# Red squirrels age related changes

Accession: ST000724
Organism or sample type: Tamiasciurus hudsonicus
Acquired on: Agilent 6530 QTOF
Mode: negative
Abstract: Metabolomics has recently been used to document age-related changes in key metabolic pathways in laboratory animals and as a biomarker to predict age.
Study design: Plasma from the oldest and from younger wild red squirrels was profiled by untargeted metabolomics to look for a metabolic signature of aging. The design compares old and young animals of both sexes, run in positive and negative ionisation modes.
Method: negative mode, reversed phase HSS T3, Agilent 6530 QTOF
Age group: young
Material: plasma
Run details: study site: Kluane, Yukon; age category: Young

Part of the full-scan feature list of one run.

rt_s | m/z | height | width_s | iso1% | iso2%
1739 | 917.497 | 7.9e2 | 39 | - | -
1739 | 160.842 | 9.7e2 | 43 | - | -
1740 | 885.552 | 9.6e2 | 29 | - | -
1741 | 232.915 | 8.2e2 | 18 | - | -
1741 | 967.001 | 1.2e3 | 5 | - | -
1741 | 207.922 | 1.0e3 | 5 | - | -
1742 | 102.954 | 2.6e3 | 11 | - | -
1742 | 120.908 | 8.8e2 | 7 | - | -
1742 | 306.917 | 8.0e2 | 14 | - | -
1742 | 231.931 | 9.0e2 | 21 | - | -
1744 | 207.925 | 1.2e3 | 6 | - | -
1745 | 158.891 | 8.8e2 | 7 | - | -
1745 | 138.893 | 1.2e3 | 12 | - | -
1746 | 289.917 | 8.8e2 | 11 | - | -
1747 | 218.958 | 1.4e3 | 63 | - | -
1750 | 164.923 | 1.9e3 | 35 | - | -
1751 | 160.842 | 9.0e2 | 6 | - | -
1751 | 102.944 | 2.8e3 | 4 | - | -
1752 | 230.871 | 1.9e3 | 21 | - | -
1752 | 232.915 | 9.0e2 | 26 | - | -
1753 | 201.883 | 9.5e2 | 6 | - | -
1753 | 191.861 | 8.6e2 | 23 | - | -
1753 | 259.872 | 1.4e3 | 24 | - | -
1753 | 170.943 | 9.9e2 | 27 | - | -
1754 | 199.852 | 1.0e3 | 7 | - | -
1754 | 184.911 | 9.7e2 | 8 | - | -
1755 | 102.953 | 2.8e3 | 6 | - | -
1756 | 102.934 | 3.3e3 | 6 | - | -
1757 | 174.882 | 1.1e3 | 25 | - | -
1758 | 249.842 | 1.1e3 | 9 | - | -
1758 | 120.908 | 9.7e2 | 13 | - | -
1758 | 316.947 | 8.7e2 | 52 | - | -
1759 | 174.878 | 8.6e2 | 6 | - | -
1760 | 102.943 | 3.1e3 | 11 | - | -
1762 | 289.917 | 9.5e2 | 31 | - | -
1762 | 207.924 | 9.2e2 | 4 | - | -
1762 | 184.906 | 1.2e3 | 3 | - | -
1763 | 102.953 | 2.6e3 | 5 | - | -
1764 | 170.941 | 8.7e2 | 5 | - | -
1766 | 184.911 | 1.1e3 | 16 | - | -
1768 | 174.883 | 1.0e3 | 7 | - | -
1768 | 384.934 | 9.3e2 | 59 | - | -
1769 | 983.995 | 8.2e2 | 51 | - | -
1770 | 160.842 | 9.8e2 | 17 | - | -
1771 | 249.843 | 1.1e3 | 10 | - | -
1771 | 102.954 | 2.6e3 | 7 | - | -
1772 | 203.884 | 7.9e2 | 26 | - | -
1773 | 199.851 | 1.0e3 | 38 | - | -
1774 | 230.872 | 1.8e3 | 19 | - | -
1774 | 174.878 | 9.9e2 | 10 | - | -
1774 | 203.972 | 9.9e2 | 48 | - | -
1774 | 780.582 | 1.5e3 | 10 | - | -
1775 | 684.607 | 1.7e3 | 8 | 49 | -
1775 | 278.876 | 8.0e2 | 39 | - | -
1776 | 781.583 | 9.8e2 | 10 | 52 | -
1776 | 203.973 | 9.4e2 | 7 | - | -
1778 | 201.885 | 1.1e3 | 20 | - | -
1778 | 120.910 | 9.1e2 | 13 | - | -
1780 | 191.861 | 8.1e2 | 18 | - | -
1780 | 230.875 | 1.5e3 | 9 | - | -
1782 | 174.883 | 1.1e3 | 6 | - | -
1782 | 85.947 | 8.1e2 | 49 | - | -
1782 | 238.932 | 1.0e3 | 27 | - | -
1782 | 170.942 | 9.2e2 | 17 | - | -
1783 | 102.944 | 2.9e3 | 16 | - | -
1783 | 888.576 | 9.0e2 | 22 | - | -
1786 | 384.932 | 7.9e2 | 5 | - | -
1787 | 184.909 | 8.8e2 | 4 | - | -
1789 | 149.919 | 1.0e3 | 32 | - | -
1791 | 174.882 | 9.9e2 | 9 | - | -
1794 | 102.934 | 3.0e3 | 6 | 14 | -
1795 | 888.565 | 1.2e3 | 14 | - | -
